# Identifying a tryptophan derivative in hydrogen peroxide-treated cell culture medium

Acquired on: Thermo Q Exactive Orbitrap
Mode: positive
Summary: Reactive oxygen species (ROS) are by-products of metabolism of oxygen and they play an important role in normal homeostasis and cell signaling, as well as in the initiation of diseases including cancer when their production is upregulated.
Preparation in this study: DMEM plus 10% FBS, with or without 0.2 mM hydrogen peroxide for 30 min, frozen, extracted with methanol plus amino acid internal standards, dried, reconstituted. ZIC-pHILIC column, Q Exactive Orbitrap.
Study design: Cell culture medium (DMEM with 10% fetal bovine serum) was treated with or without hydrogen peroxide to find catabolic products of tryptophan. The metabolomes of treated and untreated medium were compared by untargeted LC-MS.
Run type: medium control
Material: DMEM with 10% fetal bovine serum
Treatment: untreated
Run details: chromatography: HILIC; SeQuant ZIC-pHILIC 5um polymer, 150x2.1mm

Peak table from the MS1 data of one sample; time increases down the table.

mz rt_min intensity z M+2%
83.061 0.17 2.7e6 - -
171.149 0.20 1.2e6 - -
199.180 0.20 4.5e5 1 -
114.091 0.27 1.0e6 1 -
128.953 2.01 5.4e5 - -
234.076 2.36 6.0e5 - -
98.072 2.41 1.0e6 - -
104.071 2.41 7.1e5 - -
112.087 2.41 5.2e5 1 -
122.071 2.41 4.6e5 - -
102.128 2.41 4.2e5 - -
140.082 2.41 4.1e5 - -
110.072 2.41 3.9e5 - -
213.098 2.45 5.8e5 1 -
790.557 2.49 3.9e5 1 7
654.331 2.59 2.6e6 1 8
680.479 2.59 4.3e5 1 -
538.518 2.59 4.0e5 1 -
416.372 2.63 2.1e6 1 3
788.615 2.63 2.0e6 1 14
504.323 2.63 7.1e5 1 -
371.314 2.65 4.1e7 1 2
388.341 2.65 3.2e7 1 3
760.583 2.65 1.3e7 1 10
786.599 2.65 4.6e6 1 -
758.568 2.65 4.1e6 1 -
746.604 2.65 3.1e6 1 10
391.283 2.65 2.6e6 1 -
782.568 2.65 1.9e6 1 -
744.589 2.65 1.7e6 1 -
734.569 2.65 1.6e6 1 12
808.583 2.65 1.5e6 1 -
810.599 2.65 1.3e6 1 -
784.584 2.65 1.2e6 1 -
768.589 2.65 1.2e6 1 -
772.620 2.65 1.1e6 1 29
794.604 2.65 1.0e6 1 -
746.569 2.65 1.0e6 1 11
770.605 2.65 7.9e5 1 -
806.568 2.65 7.5e5 1 -
792.588 2.65 6.8e5 1 -
766.573 2.65 6.1e5 1 -
101.060 2.65 6.0e5 - -
440.315 2.65 5.5e5 1 -
780.552 2.65 5.3e5 1 -
834.599 2.65 5.2e5 1 -
453.404 2.65 5.0e5 1 -
774.599 2.65 4.6e5 1 -
836.615 2.65 4.6e5 1 -
772.585 2.65 4.6e5 1 -
720.590 2.65 4.4e5 1 -
756.553 2.65 4.3e5 1 -
732.552 2.68 7.5e6 1 -
366.372 2.68 3.4e6 1 3
706.537 2.68 2.2e6 1 12
718.573 2.68 1.6e6 1 -
704.521 2.68 1.4e6 1 -
730.537 2.68 9.9e5 1 -
425.372 2.68 6.4e5 1 -
718.537 2.68 5.0e5 1 -
716.557 2.68 4.6e5 1 -
364.356 2.71 1.3e6 1 -
362.341 2.71 1.3e6 1 -
226.180 2.71 1.0e6 1 -
244.190 2.71 8.0e5 1 -
300.198 2.71 7.0e5 2 -
678.505 2.71 5.5e5 1 -
338.341 2.74 1.3e7 1 2
326.304 2.74 3.3e6 1 -
312.325 2.74 1.8e6 1 -
354.336 2.74 1.5e6 1 -
310.309 2.74 1.1e6 1 -
352.320 2.74 8.7e5 1 -
703.573 2.74 8.5e5 1 -
350.304 2.74 8.4e5 1 -
308.294 2.74 6.7e5 1 -
396.310 2.74 6.4e5 1 -
360.325 2.74 6.0e5 1 -
466.174 2.74 5.4e5 1 -
336.325 2.74 5.1e5 1 -
399.250 2.74 3.9e5 1 -
174.127 2.77 1.3e7 1 -
328.320 2.77 5.9e6 1 2
284.294 2.77 3.5e6 1 -
393.285 2.77 2.0e6 1 -
347.247 2.77 1.0e6 1 -
408.367 2.77 8.5e5 1 -
434.383 2.77 6.4e5 1 -
371.247 2.77 5.6e5 1 -
348.289 2.77 4.2e5 1 -
259.190 2.80 1.2e6 1 -
306.278 2.80 5.2e5 1 21
376.258 2.80 4.7e5 1 -
293.190 2.80 4.0e5 2 -
279.231 2.83 5.0e5 1 -
307.216 2.83 4.9e5 1 -
387.191 2.83 4.7e5 - -
300.289 2.86 1.1e7 1 1
282.278 2.86 2.3e6 1 -
432.237 2.86 9.6e5 1 -
